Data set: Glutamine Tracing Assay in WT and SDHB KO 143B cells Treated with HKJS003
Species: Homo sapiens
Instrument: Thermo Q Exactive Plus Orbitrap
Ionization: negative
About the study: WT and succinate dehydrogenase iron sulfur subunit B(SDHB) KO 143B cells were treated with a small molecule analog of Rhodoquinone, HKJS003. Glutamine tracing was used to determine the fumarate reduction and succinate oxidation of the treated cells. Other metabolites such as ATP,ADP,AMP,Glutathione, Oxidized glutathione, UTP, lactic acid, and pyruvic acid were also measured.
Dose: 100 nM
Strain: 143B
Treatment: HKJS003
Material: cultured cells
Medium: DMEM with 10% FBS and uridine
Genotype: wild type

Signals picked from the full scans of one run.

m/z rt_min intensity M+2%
107.037 0.11 8.5e4 -
117.019 0.11 6.6e4 -
117.020 0.28 1.9e5 -
226.073 0.28 1.3e5 -
106.044 0.28 8.2e4 -
217.073 0.28 7.1e4 -
189.041 0.28 6.9e4 -
230.105 0.28 1.4e5 -
251.105 0.28 8.4e4 -
227.105 0.30 9.3e4 -
161.046 0.40 3.4e5 -
158.046 0.40 3.4e5 -
225.089 0.40 3.2e5 -
117.020 0.40 2.5e5 -
155.036 0.40 2.2e5 -
188.093 0.40 2.0e5 -
158.035 0.40 1.9e5 -
178.061 0.40 1.9e5 -
100.998 0.40 1.8e5 -
143.035 0.40 1.7e5 -
239.105 0.40 1.7e5 -
237.089 0.40 1.7e5 -
115.014 0.40 1.6e5 -
213.078 0.40 1.6e5 -
118.004 0.40 1.4e5 -
182.046 0.40 1.4e5 -
199.073 0.40 1.3e5 -
241.084 0.40 1.3e5 -
224.094 0.40 1.3e5 -
170.046 0.40 1.3e5 -
199.062 0.40 1.2e5 -
122.071 0.40 1.2e5 -
229.084 0.40 1.2e5 -
223.074 0.40 1.2e5 -
115.029 0.40 1.2e5 -
144.019 0.40 1.1e5 -
109.003 0.40 1.1e5 -
212.057 0.40 1.1e5 -
176.057 0.40 1.0e5 -
197.083 0.40 1.0e5 -
230.068 0.40 1.0e5 -
189.041 0.40 9.9e4 -
106.043 0.40 9.6e4 -
106.036 0.40 9.5e4 -
240.089 0.40 9.5e4 -
231.100 0.40 9.4e4 -
190.062 0.40 9.2e4 -
244.084 0.40 9.0e4 -
147.055 0.40 9.0e4 -
264.100 0.40 9.0e4 -
257.116 0.40 8.8e4 -
135.038 0.40 8.7e4 -
119.048 0.40 8.6e4 -
215.093 0.40 8.5e4 -
139.014 0.40 8.5e4 -
232.084 0.40 8.3e4 -
106.048 0.40 8.2e4 -
219.088 0.40 8.0e4 -
123.067 0.40 7.9e4 -
119.043 0.40 7.8e4 -
178.073 0.40 7.8e4 -
278.116 0.40 7.3e4 -
267.100 0.40 7.1e4 -
187.073 0.40 7.1e4 -
214.109 0.40 6.9e4 -
176.093 0.40 6.8e4 -
149.082 0.40 6.8e4 -
168.041 0.40 6.8e4 -
160.070 0.40 6.7e4 -
249.090 0.40 6.4e4 -
113.023 0.42 6.4e4 -
84.019 0.57 1.2e5 -
76.987 0.59 2.8e5 -
100.998 0.59 2.8e5 -
136.014 0.59 8.3e4 -
94.003 0.62 4.4e5 -
117.020 0.62 3.3e5 -
115.014 0.62 2.2e5 -
137.046 0.62 1.5e5 -
109.003 0.62 1.4e5 -
148.062 0.62 1.4e5 -
201.089 0.62 1.2e5 -
255.100 0.62 1.2e5 -
73.016 0.62 1.1e5 -
154.061 0.62 1.1e5 -
206.068 0.62 6.7e4 -
126.055 0.62 6.6e4 -
156.041 0.62 6.5e4 -
239.068 0.62 6.3e4 -
112.003 0.62 6.2e4 -
199.098 0.64 6.6e4 -
147.030 0.67 2.3e5 -
142.040 0.67 1.6e5 -
197.083 0.67 1.1e5 -
92.013 0.67 7.6e4 -
187.098 0.67 7.5e4 -
144.110 0.67 6.9e4 -
253.121 0.67 6.5e4 -
174.030 0.67 6.2e4 -
213.089 0.76 4.0e5 -
228.089 0.76 2.3e5 -
158.071 0.76 2.2e5 -
117.020 0.76 2.1e5 -
169.051 0.76 2.0e5 -
200.057 0.76 1.9e5 -
211.073 0.76 1.9e5 -
155.035 0.76 1.7e5 -
199.062 0.76 1.6e5 -
179.057 0.76 1.6e5 -
243.100 0.76 1.5e5 -
176.082 0.76 1.5e5 -
177.041 0.76 1.4e5 -
193.073 0.76 1.4e5 -
172.070 0.76 1.4e5 -
242.105 0.76 1.4e5 -
199.073 0.76 1.3e5 -
185.046 0.76 1.3e5 -
106.044 0.76 1.2e5 -
117.045 0.76 1.1e5 -
149.035 0.76 1.1e5 -
232.084 0.76 1.0e5 -
187.073 0.76 1.0e5 -
252.100 0.76 9.9e4 -
106.048 0.76 9.7e4 -
218.104 0.76 9.4e4 -
227.104 0.76 9.3e4 -
135.038 0.76 8.9e4 -
110.071 0.76 8.7e4 -
226.109 0.76 8.6e4 -
212.057 0.76 8.6e4 -
170.046 0.76 8.5e4 -
108.032 0.76 8.5e4 -
253.084 0.76 8.4e4 -
149.082 0.76 8.4e4 -
244.084 0.76 8.3e4 -
190.062 0.76 8.3e4 -
215.093 0.76 8.0e4 -
149.071 0.76 7.9e4 -
207.088 0.76 7.8e4 -
160.070 0.76 7.6e4 -
174.041 0.76 7.2e4 -
187.081 0.76 7.2e4 -
222.078 0.76 7.0e4 -
219.088 0.76 6.9e4 -
282.111 0.76 6.6e4 -
234.100 0.76 6.4e4 -
216.052 0.76 6.3e4 -
172.957 0.81 7.8e4 -
117.019 0.84 2.5e5 -
109.003 0.84 1.2e5 -
123.030 0.84 1.0e5 -
172.051 0.84 9.4e4 -
143.915 0.84 7.4e4 -
137.054 0.84 7.1e4 -
121.003 0.84 7.0e4 -
94.992 0.86 6.4e4 -
76.987 0.93 2.3e5 -
117.020 0.93 2.0e5 -
100.998 0.93 1.9e5 -
203.057 0.93 1.1e5 -
109.003 0.93 9.8e4 -
158.054 0.93 9.7e4 -
149.054 0.93 9.3e4 -
72.992 0.93 9.0e4 -
85.003 0.93 8.7e4 -
137.071 0.93 8.1e4 -
132.029 0.93 8.0e4 -
146.046 0.93 7.7e4 -
121.059 0.93 7.7e4 -
131.070 0.93 7.4e4 -
126.055 0.93 6.7e4 -
112.998 0.93 6.6e4 -
122.054 0.93 6.5e4 -
246.100 0.93 6.3e4 -
101.982 0.93 6.3e4 -
129.091 0.96 5.1e5 -
154.061 0.96 7.8e4 -
119.035 0.96 6.7e4 -
106.048 0.98 6.4e4 -
115.039 1.01 4.4e5 -
107.037 1.01 1.2e5 -
178.902 1.13 7.9e4 -
117.019 1.15 2.2e5 -
109.003 1.15 9.6e4 -
124.014 1.15 6.8e4 -
217.073 1.15 6.8e4 -
151.070 1.15 6.3e4 -
106.036 1.23 9.5e4 -
100.998 1.25 1.6e5 -
85.003 1.25 7.1e4 -
183.010 1.27 6.4e4 -
84.019 1.35 9.4e4 -
218.068 1.35 7.5e4 -
96.044 1.35 6.7e4 -
132.029 1.37 7.4e4 -
94.003 1.40 3.1e5 -
118.004 1.40 7.8e4 -
93.045 1.40 7.6e4 -
135.038 1.40 7.5e4 -
212.057 1.40 7.0e4 -
121.003 1.40 6.8e4 -
190.062 1.40 6.5e4 -
187.081 1.40 6.5e4 -
139.062 1.40 6.3e4 -
243.899 1.42 9.9e4 -
106.036 1.42 8.4e4 -
146.046 1.42 7.7e4 -
209.949 1.42 7.6e4 -
119.035 1.42 7.1e4 -
125.071 1.42 7.0e4 -
115.075 1.44 5.2e5 -
227.105 1.47 6.9e4 -
106.048 1.47 6.5e4 -
215.093 1.47 6.5e4 -
172.070 1.49 9.0e4 -
107.037 1.52 1.5e5 -
117.019 1.52 1.5e5 -
72.008 1.52 7.0e4 -
113.060 1.57 7.0e4 -
150.001 1.64 6.8e4 -
228.932 1.69 6.3e4 -
172.957 1.71 6.3e4 -
131.043 1.76 8.6e4 -
201.089 1.78 7.8e4 -
176.057 1.81 7.4e4 -
147.055 1.81 7.2e4 -
119.043 1.81 6.6e4 -
147.030 1.83 2.0e5 -
182.047 1.83 1.1e5 -
154.061 1.83 9.8e4 -
146.046 1.83 9.4e4 -
170.046 1.83 9.2e4 -
232.084 1.83 8.5e4 -
217.073 1.83 7.6e4 -
226.110 1.83 7.5e4 -
112.998 1.83 7.4e4 -
215.093 1.83 7.4e4 -
200.173 1.83 6.5e4 -
332.174 1.86 2.4e5 -
325.166 1.86 8.6e4 -
865.505 1.88 2.2e5 -
745.505 1.88 2.1e5 -
771.520 1.88 1.6e5 -
793.504 1.88 1.6e5 -
795.519 1.88 1.2e5 -
106.044 1.88 1.0e5 -
93.045 1.88 8.3e4 -
797.535 1.88 8.0e4 -
160.070 1.88 6.9e4 -
273.128 1.89 1.7e5 -
325.167 1.89 8.6e4 -
115.014 1.91 1.8e5 -
100.998 1.91 1.8e5 -
417.211 1.91 1.7e5 -
719.489 1.91 7.9e4 -
132.029 1.91 7.4e4 -
137.071 1.91 6.9e4 -
339.183 1.91 6.2e4 -
465.305 1.91 2.8e5 -
393.769 1.91 1.0e5 -
788.549 1.93 4.1e5 41
489.278 1.93 3.7e5 4
861.552 1.93 2.8e5 -
760.516 1.93 2.7e5 -
786.532 1.93 2.7e5 -
836.544 1.93 2.1e5 -
835.536 1.93 2.0e5 -
397.227 1.93 1.9e5 -
834.530 1.93 1.7e5 -
857.520 1.93 1.5e5 -
365.343 1.93 1.5e5 -
838.562 1.93 1.3e5 -
810.532 1.93 9.6e4 -
392.762 1.93 8.6e4 -
353.201 1.93 3.0e5 11
337.206 1.93 1.3e5 -
441.254 1.93 1.1e5 -
381.232 1.93 8.9e4 -
367.359 1.93 8.4e4 -
379.753 1.93 7.8e4 -
485.280 1.93 7.1e4 -
722.515 1.95 3.7e5 -
746.514 1.95 2.8e5 -
764.525 1.95 2.7e5 -
766.539 1.95 2.6e5 -
750.546 1.95 1.9e5 -
311.296 1.95 1.7e5 -
833.521 1.95 1.0e5 -
762.510 1.95 9.1e4 -
252.101 1.95 8.9e4 -
720.496 1.95 8.2e4 -
307.195 1.95 6.9e4 -
299.149 1.96 1.4e5 -
279.164 1.96 1.2e5 -
250.145 1.96 7.0e4 -
339.327 1.96 6.8e4 -
283.111 1.98 3.2e5 -
742.542 1.98 2.8e5 -
285.271 1.98 2.6e5 -
388.253 1.98 1.7e5 -
714.510 1.98 1.4e5 -
315.137 1.98 8.7e4 -
280.237 1.98 8.3e4 -
305.249 1.98 7.6e4 -
269.249 1.98 5.1e5 -
309.280 1.98 1.4e5 -
328.232 1.98 1.2e5 -
307.265 1.98 7.1e4 -
267.233 2.00 3.1e5 -
237.089 2.00 1.9e5 -
230.105 2.00 1.6e5 -
271.228 2.00 1.5e5 -
107.037 2.00 1.3e5 -
226.073 2.00 1.3e5 -
199.073 2.00 1.2e5 -
185.046 2.00 1.2e5 -
509.289 2.00 1.2e5 -
182.047 2.00 1.2e5 -
172.070 2.00 1.2e5 -
215.094 2.00 1.2e5 -
227.105 2.00 1.0e5 -
826.559 2.00 1.0e5 -
299.259 2.00 9.0e4 -
197.083 2.00 9.0e4 -
740.525 2.00 8.9e4 -
255.222 2.00 7.3e4 -
244.120 2.00 7.2e4 -
255.590 2.00 6.7e4 -
222.078 2.00 6.6e4 -
187.098 2.00 6.4e4 -
350.217 2.00 6.2e4 -
257.240 2.01 2.9e5 -
269.132 2.01 1.1e5 -
303.233 2.01 9.2e4 -
255.247 2.01 8.0e4 -
327.233 2.01 7.3e4 -
688.494 2.01 7.1e4 -
279.233 2.03 3.6e5 -
868.573 2.03 2.9e5 -
249.078 2.03 1.6e5 -
343.322 2.03 1.3e5 -
894.589 2.03 1.1e5 -
840.541 2.03 9.0e4 -
796.556 2.03 7.7e4 -
297.244 2.03 1.8e5 -
255.088 2.03 1.6e5 -
249.154 2.03 1.6e5 -
536.506 2.03 1.4e5 -
223.028 2.03 6.5e4 -
842.557 2.05 2.9e5 -
870.588 2.05 2.2e5 -
830.593 2.05 2.1e5 -
776.548 2.05 2.0e5 -
854.593 2.05 1.9e5 -
866.557 2.05 1.8e5 -
790.524 2.05 1.6e5 -
892.574 2.05 1.5e5 -
802.562 2.05 1.4e5 -
251.096 2.05 1.4e5 -
716.525 2.05 1.3e5 -
832.608 2.05 1.2e5 -
674.486 2.05 1.2e5 -
341.307 2.05 1.2e5 -
268.069 2.05 1.1e5 -
671.467 2.05 2.7e5 -
277.145 2.05 2.6e5 -
239.202 2.05 2.1e5 -
225.186 2.07 4.3e5 -
844.573 2.07 4.0e5 -
213.186 2.07 3.9e5 -
806.593 2.07 3.9e5 -
241.072 2.07 3.8e5 -
778.562 2.07 3.2e5 -
828.577 2.07 2.7e5 -
489.302 2.07 2.6e5 -
766.528 2.07 2.1e5 -
869.577 2.07 1.8e5 -
699.498 2.07 1.8e5 -
315.291 2.07 1.6e5 -
852.578 2.07 1.4e5 -
239.238 2.07 1.3e5 -
697.483 2.07 1.1e5 -
832.572 2.07 1.0e5 -
816.542 2.07 1.0e5 -
136.891 2.07 8.4e4 -
99.044 2.07 8.1e4 -
239.060 2.07 7.6e4 -
91.176 2.07 6.3e4 -
353.049 2.08 3.8e5 5
645.452 2.08 2.7e5 -
233.155 2.08 1.4e5 -
804.578 2.10 3.9e5 -
244.138 2.10 1.7e5 -
856.608 2.10 1.0e5 -
744.556 2.10 1.0e5 -
234.064 2.10 9.1e4 -
777.549 2.10 8.2e4 -
738.494 2.10 6.7e4 -
269.140 2.10 3.5e5 -
528.275 2.10 9.3e4 -
